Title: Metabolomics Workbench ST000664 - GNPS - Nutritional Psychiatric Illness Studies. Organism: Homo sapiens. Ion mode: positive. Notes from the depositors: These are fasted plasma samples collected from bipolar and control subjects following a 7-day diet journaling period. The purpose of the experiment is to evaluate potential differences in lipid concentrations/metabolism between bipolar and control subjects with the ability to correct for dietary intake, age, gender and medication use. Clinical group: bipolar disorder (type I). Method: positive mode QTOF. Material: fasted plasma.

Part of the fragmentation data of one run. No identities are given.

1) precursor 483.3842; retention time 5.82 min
(77.0060,8); (99.0270,60); (117.0371,208); (133.0843,11); (143.0860,19); (195.0366,22); (199.1087,35); (283.1782,16); (284.1730,52); (409.3478,126); (427.3521,19); (442.3078,20); (466.3963,7); (483.3829,1000)

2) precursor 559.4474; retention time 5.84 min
(59.0628,546); (365.1212,80); (559.4453,1000)

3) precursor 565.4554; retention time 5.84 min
(59.0642,32); (116.9691,24); (159.0163,26); (195.0364,276); (268.9380,16); (268.9523,21); (311.0002,43); (329.0048,111); (353.0411,34); (371.0536,1000); (372.0508,20); (429.3685,37); (489.3934,73); (565.4542,168)

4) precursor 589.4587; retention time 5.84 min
(59.0623,148); (195.0366,7); (201.0432,64); (324.9065,9); (395.0732,114); (427.0063,33); (429.3670,5); (429.3837,18); (445.0201,19); (447.3875,14); (485.0622,23); (554.4338,27); (572.4267,39); (589.4583,1000)

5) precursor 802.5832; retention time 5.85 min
(146.9819,41); (184.0743,156); (597.4766,112); (619.4676,1000); (743.4571,977); (744.5374,41); (756.5429,70)

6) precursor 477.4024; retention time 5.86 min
(59.0624,288); (59.0679,45); (59.0835,35); (195.0344,42); (217.0172,67); (258.0977,24); (459.3911,97); (460.2520,65); (477.3993,1000)

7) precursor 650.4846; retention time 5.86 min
(59.0634,181); (97.1032,12); (139.0782,133); (289.2953,64); (337.2656,92); (399.3522,50); (403.3608,76); (430.3813,104); (445.3667,1000); (503.4176,85); (574.3658,60); (574.4227,802); (650.4841,524)

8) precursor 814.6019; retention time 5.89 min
(184.0731,141); (756.5488,1000); (814.6015,150)

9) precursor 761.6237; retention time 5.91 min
(184.0738,308); (685.5623,15); (703.5713,1000); (761.6224,126)

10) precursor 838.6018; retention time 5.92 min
(184.0739,129); (780.5504,1000); (838.6038,129)

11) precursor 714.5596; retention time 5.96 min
(184.0736,381); (502.4985,18); (520.5157,11); (542.4885,271); (573.4852,213); (666.4792,439); (703.5721,1000); (704.5754,32)

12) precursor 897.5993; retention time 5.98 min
(184.0739,193); (685.5590,11); (703.5720,1000); (897.5966,172)

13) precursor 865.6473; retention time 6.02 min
(184.0735,107); (185.0765,15); (806.5652,66); (807.5693,1000)

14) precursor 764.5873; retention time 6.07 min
(184.0739,225); (337.2727,25); (623.4979,304); (706.5344,1000)

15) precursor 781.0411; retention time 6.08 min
(86.0987,16); (125.0012,29); (184.0741,1000); (185.0767,34); (597.4755,14); (778.5283,16); (781.0443,14)

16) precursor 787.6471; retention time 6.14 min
(184.0736,343); (185.0771,16); (668.4839,13); (727.5661,79); (728.4739,17); (729.5848,1000)

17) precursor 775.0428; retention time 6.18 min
(184.0729,58); (185.0767,13); (478.3119,18); (522.5367,27); (526.3234,16); (550.3351,63); (623.4987,27); (646.9235,66); (683.4424,14); (716.5590,47); (717.5889,38); (732.5256,24); (745.5198,39); (775.0514,1000)

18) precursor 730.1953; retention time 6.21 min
(86.0988,15); (125.0011,29); (184.0736,1000); (185.0757,74); (712.5852,30); (727.5600,19); (728.2265,17)

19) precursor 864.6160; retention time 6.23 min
(184.0741,107); (806.5632,1000); (864.6176,119)

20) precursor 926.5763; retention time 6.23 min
(184.0738,110); (732.5498,1000); (806.5616,14); (926.5740,257)

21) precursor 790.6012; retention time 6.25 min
(184.0737,187); (649.5148,12); (732.5483,1000)

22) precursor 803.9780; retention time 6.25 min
(125.0002,12); (184.0736,646); (185.0768,58); (599.4977,17); (621.4789,56); (745.4725,75); (745.5439,40); (782.5647,702); (783.5648,1000); (784.5708,201)

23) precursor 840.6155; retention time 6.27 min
(184.0737,131); (782.5626,1000); (840.6172,127)

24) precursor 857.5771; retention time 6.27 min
(184.0731,155); (185.0789,27); (603.3321,5); (758.5681,115); (782.5377,15); (782.5677,95); (797.5041,22); (797.5345,12); (804.5233,8); (804.5533,6); (840.5822,8); (857.5755,1000)

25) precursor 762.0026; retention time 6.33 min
(86.0976,23); (125.0001,45); (184.0734,1000); (185.0761,419); (186.0780,298); (187.0812,42); (758.5629,95)

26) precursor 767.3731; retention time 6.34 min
(184.0735,214); (185.0757,10); (756.1312,10); (758.5629,1000); (759.5677,356); (760.5681,12)

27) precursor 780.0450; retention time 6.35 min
(125.0006,12); (184.0733,669); (185.0759,85); (186.0773,15); (575.4993,23); (597.4853,80); (721.4727,99); (758.5648,771); (759.5693,1000); (760.5709,477); (761.5748,19); (780.0431,11)

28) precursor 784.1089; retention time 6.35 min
(86.0978,20); (124.9996,42); (184.0731,1000); (185.0759,228); (186.0775,37); (781.0534,22); (782.0573,11)

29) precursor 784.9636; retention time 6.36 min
(86.0978,19); (125.0002,37); (184.0734,1000); (185.0764,326); (186.0777,128); (782.0526,34)

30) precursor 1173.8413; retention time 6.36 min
(184.0727,158); (758.5646,527); (759.5714,314); (780.5469,374); (781.5493,176); (782.5639,1000); (783.5668,479); (804.5529,126); (805.5469,163); (806.5574,337); (807.5588,167); (808.5725,199); (830.5590,179); (1173.8438,182)

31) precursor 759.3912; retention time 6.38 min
(86.0982,45); (125.0004,104); (166.0628,18); (184.0729,1000); (184.8496,32); (184.8660,14); (184.9628,62); (185.0755,339); (496.3373,36); (497.3401,43); (502.3264,13); (503.3274,20); (576.5016,29); (757.1298,178)

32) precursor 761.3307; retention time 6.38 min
(125.0003,33); (184.0731,1000); (185.0763,394); (186.0773,262); (187.0810,35); (759.1333,46); (759.5706,36)

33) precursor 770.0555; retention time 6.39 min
(184.0726,469); (502.3301,41); (579.5315,199); (580.5331,951); (581.5355,297); (597.4813,135); (598.4869,95); (721.4686,145); (722.4750,91); (752.5472,41); (758.5619,1000); (759.5645,837); (760.5648,61); (770.0582,125)

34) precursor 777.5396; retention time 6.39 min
(184.0734,32); (478.3281,135); (502.3282,125); (503.3285,21); (575.4930,61); (576.5145,12); (637.4132,16); (649.4258,54); (758.5433,19); (758.5776,28); (759.5789,23); (760.5682,13); (775.0352,15); (777.5350,1000)

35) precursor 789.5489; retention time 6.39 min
(184.0766,45); (343.1879,23); (478.3337,166); (502.2872,23); (502.3205,81); (526.3131,16); (526.3257,19); (526.3455,30); (575.4962,44); (637.4353,24); (661.4127,55); (737.4532,18); (782.5511,23); (789.5389,1000)

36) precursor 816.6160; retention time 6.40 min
(184.0733,151); (758.5635,1000); (816.6176,130)

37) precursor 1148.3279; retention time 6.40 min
(184.0714,60); (597.4755,51); (721.4777,99); (758.5647,800); (759.5576,78); (760.5692,19); (780.4470,11); (780.5477,1000); (781.5514,83); (782.5665,12); (1148.3296,291)

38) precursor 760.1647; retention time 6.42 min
(86.0983,30); (125.0006,61); (184.0735,1000); (185.0766,344); (186.0783,81); (497.3399,14); (757.1299,31); (758.1265,33)

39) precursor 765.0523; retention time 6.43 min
(184.0736,108); (185.0739,26); (385.2736,19); (575.4961,29); (579.5319,746); (580.5352,549); (582.5090,36); (623.4998,1000); (624.5040,951); (758.5643,19); (759.5760,24); (760.5713,32); (762.0832,27); (765.0415,52)

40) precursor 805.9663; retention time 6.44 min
(184.0732,1000); (185.0768,33); (622.4875,105); (623.4983,40); (746.4776,84); (747.4879,44); (747.5670,75); (759.5674,51); (780.5593,38); (782.5634,44); (783.5691,69); (784.5837,420); (785.5845,383); (786.5871,83)

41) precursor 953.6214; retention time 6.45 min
(184.0735,98); (185.0766,12); (758.5632,163); (759.5691,1000)

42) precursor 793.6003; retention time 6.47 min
(184.0736,669); (185.0770,86); (652.5238,29); (758.5651,94); (759.5701,164); (760.5723,137); (761.5778,44); (780.5459,82); (782.5637,54); (783.5656,69); (784.5789,1000); (785.5811,980); (786.5856,81); (787.5869,21)

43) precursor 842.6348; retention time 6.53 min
(184.0739,123); (784.5787,1000); (842.6313,136)

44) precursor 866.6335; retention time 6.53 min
(184.0740,107); (808.5807,1000); (866.6317,158)

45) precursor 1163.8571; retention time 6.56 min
(184.0733,103); (758.5661,523); (759.5701,243); (760.5773,17); (783.5708,14); (784.5807,1000); (785.5847,539); (786.5895,20); (809.5914,10)

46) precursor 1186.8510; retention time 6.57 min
(184.0725,174); (746.5729,141); (758.5617,353); (759.5713,151); (772.5808,137); (780.5450,190); (784.5820,1000); (785.5855,357); (806.5626,760); (807.5657,200); (808.5799,406); (809.5858,169); (830.5624,169); (1186.8434,551)

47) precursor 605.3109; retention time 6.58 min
(117.0092,72); (194.9964,11); (247.0663,17); (390.1484,20); (427.2488,141); (428.2516,276); (472.2354,31); (570.3015,14); (570.3333,73); (575.3033,336); (588.3422,26); (588.3622,17); (603.3981,33); (605.3149,1000)

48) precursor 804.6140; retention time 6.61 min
(184.0720,453); (478.3258,26); (502.3244,13); (528.3436,20); (529.3505,25); (605.5440,21); (621.4809,188); (745.4732,220); (746.5640,1000); (782.5646,145); (783.5709,122); (784.5798,740); (785.5436,14); (785.5895,78)

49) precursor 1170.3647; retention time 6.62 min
(184.0720,163); (731.5980,147); (758.5620,75); (759.5666,71); (766.5880,88); (772.5762,278); (773.5853,56); (784.5798,1000); (785.5839,184); (786.5756,59); (786.5964,61); (807.5662,55); (808.5806,353); (1170.3497,770)

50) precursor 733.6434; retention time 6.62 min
(86.0974,11); (124.9996,23); (184.0737,1000); (185.0769,339); (186.0781,133); (715.6003,54); (731.2558,16)

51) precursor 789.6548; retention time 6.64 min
(146.9809,11); (184.0731,301); (185.0766,13); (186.0782,22); (606.4916,42); (713.5969,14); (729.4877,16); (730.4847,211); (731.6030,1000); (772.5834,47); (784.5822,60)

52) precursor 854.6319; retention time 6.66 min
(184.0734,117); (796.5829,1000); (854.6288,216)

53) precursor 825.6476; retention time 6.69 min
(184.0730,128); (185.0774,17); (766.5709,68); (767.5731,1000)

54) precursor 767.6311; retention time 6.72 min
(124.9995,22); (184.0733,1000); (185.0758,169); (526.3261,21); (527.3320,31); (625.5121,30); (626.5192,430); (765.1057,34)

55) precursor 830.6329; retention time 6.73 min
(184.0731,136); (647.4979,37); (771.4879,41); (772.5809,1000); (830.6317,168)

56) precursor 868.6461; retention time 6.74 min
(184.0728,105); (810.5956,1000); (868.6476,169)

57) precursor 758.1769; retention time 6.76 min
(86.0982,13); (125.0004,28); (184.0736,1000); (185.0762,48); (739.6046,10); (740.6163,15); (756.1356,21)

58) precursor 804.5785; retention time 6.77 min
(184.0728,179); (504.3296,11); (550.3253,9); (621.4763,12); (663.4283,7); (663.5244,9); (745.4495,11); (745.4741,10); (745.5916,24); (746.5769,186); (760.5809,23); (768.5831,10); (782.5725,12); (804.5765,1000)

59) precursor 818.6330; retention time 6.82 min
(184.0730,157); (760.5768,1000)

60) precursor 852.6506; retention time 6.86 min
(184.0732,127); (794.5992,1000); (852.6513,131)

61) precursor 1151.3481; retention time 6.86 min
(184.0724,71); (599.4979,30); (723.4869,80); (744.5989,19); (758.5588,23); (759.6116,18); (760.5777,940); (761.5702,95); (761.6057,40); (762.5854,31); (782.5616,1000); (783.5641,87); (784.5647,18); (1151.3567,381)

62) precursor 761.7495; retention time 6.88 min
(86.0983,40); (125.0003,94); (166.0624,15); (184.0731,1000); (184.8499,17); (184.9626,60); (185.0757,406); (479.3300,12); (496.3360,33); (497.3403,43); (505.3449,19); (578.5183,28); (759.1385,190)

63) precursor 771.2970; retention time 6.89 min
(124.9996,25); (184.0732,1000); (185.0758,148); (186.0785,28); (577.5104,23); (599.5024,46); (630.5378,22); (723.4901,77); (759.5673,20); (760.5781,598); (761.5842,266); (762.5875,228); (763.5924,171); (764.5897,59)

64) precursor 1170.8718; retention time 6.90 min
(184.0733,109); (760.5774,1000); (761.5804,601); (762.5873,61); (770.6102,20); (782.5602,40); (785.5834,20); (786.5946,454); (787.5989,237); (794.6039,16); (810.5935,27); (811.6046,23); (834.5934,43); (1170.8618,77)

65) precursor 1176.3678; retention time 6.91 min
(184.0724,154); (748.5826,72); (760.5795,1000); (761.5869,170); (771.6017,72); (782.5638,751); (783.5563,111); (786.6010,78); (794.5963,49); (798.5895,121); (810.5984,475); (811.6104,77); (832.5757,381); (1176.3600,493)

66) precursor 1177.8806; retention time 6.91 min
(184.0718,146); (760.5802,1000); (761.5850,466); (762.5853,93); (782.5624,141); (783.5627,189); (784.5833,161); (786.5976,244); (787.5990,61); (810.5927,377); (811.6052,193); (834.5910,361); (835.5995,138); (1177.8682,363)

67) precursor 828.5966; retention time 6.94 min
(184.0728,187); (577.5180,5); (770.5991,302); (810.5966,12); (810.6212,5); (811.6003,29); (812.5877,9); (828.6049,1000)

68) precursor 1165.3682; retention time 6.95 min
(184.0746,129); (734.5708,52); (758.5565,156); (760.5797,1000); (761.5752,105); (782.5700,95); (783.5490,54); (784.5752,61); (786.5984,467); (787.6132,83); (788.6102,44); (809.5723,52); (810.5958,423); (1165.3698,116)

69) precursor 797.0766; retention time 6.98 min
(184.0730,796); (185.0750,124); (186.0780,43); (625.5112,56); (749.5053,81); (760.5784,104); (761.5817,49); (782.5624,110); (786.5961,751); (787.5977,699); (788.5960,1000); (789.6025,570); (790.6052,146); (797.0834,60)

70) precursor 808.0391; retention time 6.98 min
(184.0731,558); (185.0758,56); (603.5353,22); (625.5126,78); (749.5038,108); (786.5948,720); (787.5985,1000); (788.5993,428); (789.6025,11)

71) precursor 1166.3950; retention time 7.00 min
(184.0723,80); (758.5556,12); (758.5795,14); (759.5603,19); (760.5804,465); (761.5806,52); (786.5945,1000); (787.5984,121); (788.6037,19); (810.6019,15)

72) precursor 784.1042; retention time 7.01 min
(125.0003,27); (184.0732,1000); (185.0779,39); (724.5032,19); (760.5820,47); (761.5877,21); (762.6006,25); (763.5798,26); (782.5610,28)

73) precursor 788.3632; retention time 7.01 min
(86.0979,23); (125.0001,50); (184.0734,1000); (185.0766,408); (186.0781,150); (525.3747,14); (786.0723,70)

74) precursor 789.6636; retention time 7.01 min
(125.0004,27); (184.0737,1000); (185.0767,459); (186.0782,341); (187.0806,40); (786.5916,28); (787.0673,59); (787.6056,25)

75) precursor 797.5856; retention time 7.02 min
(125.0001,13); (184.0734,526); (185.0771,57); (603.5324,22); (625.5129,118); (628.5397,17); (749.5045,146); (786.5967,1000); (787.6007,108); (788.6070,79); (789.6099,76); (790.5873,28); (790.6260,18); (795.0826,14)

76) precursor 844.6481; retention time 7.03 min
(184.0738,121); (786.5956,1000); (844.6486,133)

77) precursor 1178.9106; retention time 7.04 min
(184.0738,80); (760.5784,130); (761.5815,69); (762.5869,13); (783.5616,12); (784.5781,56); (785.5858,20); (786.5960,1000); (787.6010,164); (788.6141,26); (808.5827,38); (809.5737,31); (810.5948,153); (811.6035,83)

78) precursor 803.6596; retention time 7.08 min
(184.0732,306); (437.3095,7); (603.5277,7); (604.5322,22); (743.5687,9); (744.5729,20); (745.5900,256); (774.5967,12); (785.6536,20); (786.5972,232); (787.5961,22); (796.5873,16); (798.5931,10); (803.6549,1000)

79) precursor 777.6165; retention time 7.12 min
(184.0734,715); (185.0771,177); (186.0783,101); (387.2885,154); (388.2902,162); (390.2760,92); (391.2792,53); (627.5312,31); (636.5455,116); (718.5712,76); (719.5721,1000); (745.5950,36); (767.5709,39)

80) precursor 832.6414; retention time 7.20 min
(184.0730,162); (506.3582,12); (528.3472,12); (649.5160,103); (773.5038,142); (774.5955,1000); (811.5886,11); (812.6133,88); (813.6080,19)

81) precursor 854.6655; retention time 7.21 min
(184.0730,109); (796.6168,1000); (854.6613,171)

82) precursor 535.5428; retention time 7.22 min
(252.2677,84); (253.2712,85); (264.2681,958); (265.2717,1000); (270.2817,21); (271.2822,25); (282.2783,132); (283.2823,136); (505.5141,65); (517.5146,205); (533.8110,12)

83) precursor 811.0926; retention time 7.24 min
(86.0982,18); (125.0000,30); (184.0731,1000); (185.0764,48); (627.5207,14); (786.5979,90); (787.6020,68); (808.5736,103); (809.5821,91); (811.0911,64)

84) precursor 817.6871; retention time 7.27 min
(184.0731,249); (741.6181,15); (758.5075,38); (759.5527,49); (759.6304,1000)

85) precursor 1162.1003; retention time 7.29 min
(184.0734,45); (534.5138,99); (610.5843,1000); (746.6215,65); (759.6456,106); (762.5870,53); (762.6211,33); (763.5938,33); (781.6169,74); (784.5959,85); (787.5926,50); (809.5756,47); (812.6133,40); (1162.0857,104)

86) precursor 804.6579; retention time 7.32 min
(184.0726,140); (253.0878,14); (746.6009,1000); (804.6493,150)

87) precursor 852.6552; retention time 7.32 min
(184.0726,114); (794.6013,1000); (852.6484,202)

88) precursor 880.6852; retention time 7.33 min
(184.0733,100); (821.6216,31); (822.6298,1000); (880.6800,149)

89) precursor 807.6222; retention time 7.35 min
(184.0738,60); (185.0753,6); (579.5294,21); (624.5624,114); (720.5579,15); (748.5569,205); (749.5789,5); (749.6124,14); (762.5682,5); (763.5961,10); (785.6481,6); (786.6169,7); (796.6232,9); (807.6257,1000)

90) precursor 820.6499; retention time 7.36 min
(184.0736,215); (762.5957,1000)

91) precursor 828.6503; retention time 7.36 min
(184.0730,147); (385.2740,22); (687.5656,10); (770.6005,1000); (828.6404,438)
